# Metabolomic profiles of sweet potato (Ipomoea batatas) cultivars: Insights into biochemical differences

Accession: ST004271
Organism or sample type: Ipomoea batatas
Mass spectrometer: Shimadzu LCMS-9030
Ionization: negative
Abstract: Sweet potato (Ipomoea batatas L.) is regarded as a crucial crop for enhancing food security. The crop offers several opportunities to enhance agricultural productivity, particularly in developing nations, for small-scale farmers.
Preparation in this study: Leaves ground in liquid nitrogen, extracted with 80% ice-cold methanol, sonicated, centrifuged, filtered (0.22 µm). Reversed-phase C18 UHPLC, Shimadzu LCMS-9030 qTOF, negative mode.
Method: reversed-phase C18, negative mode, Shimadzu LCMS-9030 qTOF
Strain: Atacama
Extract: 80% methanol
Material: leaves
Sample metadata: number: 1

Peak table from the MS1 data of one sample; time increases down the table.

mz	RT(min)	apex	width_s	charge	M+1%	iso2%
791.3022	6.29	3.0e3	15	-	-	-
675.2518	6.29	2.2e3	2	-	-	-
920.8576	6.29	1.9e3	13	2	78	-
716.2340	6.29	1.6e3	2	-	-	-
796.3033	6.29	2.8e3	16	1	37	-
724.1038	6.29	2.4e3	2	1	32	-
724.0013	6.29	1.8e3	6	-	-	-
724.0373	6.29	1.8e3	1	-	-	-
721.0323	6.29	1.1e3	3	-	-	-
983.5603	6.30	2.0e3	6	1	67	-
676.2558	6.30	1.9e3	2	-	-	-
678.1489	6.30	1.4e3	1	-	-	-
724.2944	6.30	2.7e3	8	-	-	-
717.8513	6.30	1.4e3	1	-	-	-
717.9806	6.30	1.4e3	3	-	-	-
712.9954	6.30	1.3e3	1	-	-	-
774.2833	6.31	2.1e3	15	-	-	-
788.3539	6.31	2.0e3	15	-	-	-
753.2193	6.31	1.8e3	6	1	58	-
676.1207	6.31	1.3e3	3	-	-	-
718.2068	6.31	1.7e3	4	-	-	-
675.9274	6.31	1.4e3	3	-	-	-
721.1147	6.31	1.2e3	2	-	-	-
716.2917	6.31	1.1e3	2	-	-	-
715.9390	6.31	1.1e3	5	-	-	-
971.5969	6.32	1.8e3	6	1	70	-
676.0202	6.32	1.6e3	1	-	-	-
770.2831	6.32	1.5e3	13	1	51	-
722.4595	6.32	1.4e3	1	-	-	-
549.2386	6.32	1.3e3	7	1	36	-
791.1738	6.32	2.1e3	5	-	-	-
718.5999	6.32	1.1e3	4	-	-	-
712.1239	6.32	1.1e3	1	-	-	-
677.1563	6.33	1.8e3	2	-	-	-
858.3445	6.33	1.4e3	17	-	-	-
703.2272	6.34	4.0e3	5	1	60	37
790.1759	6.34	3.4e3	5	-	-	-
295.2278	6.34	2.3e3	5	1	22	-
723.5366	6.34	1.2e3	8	-	-	-
651.3608	6.34	1.2e3	4	-	-	-
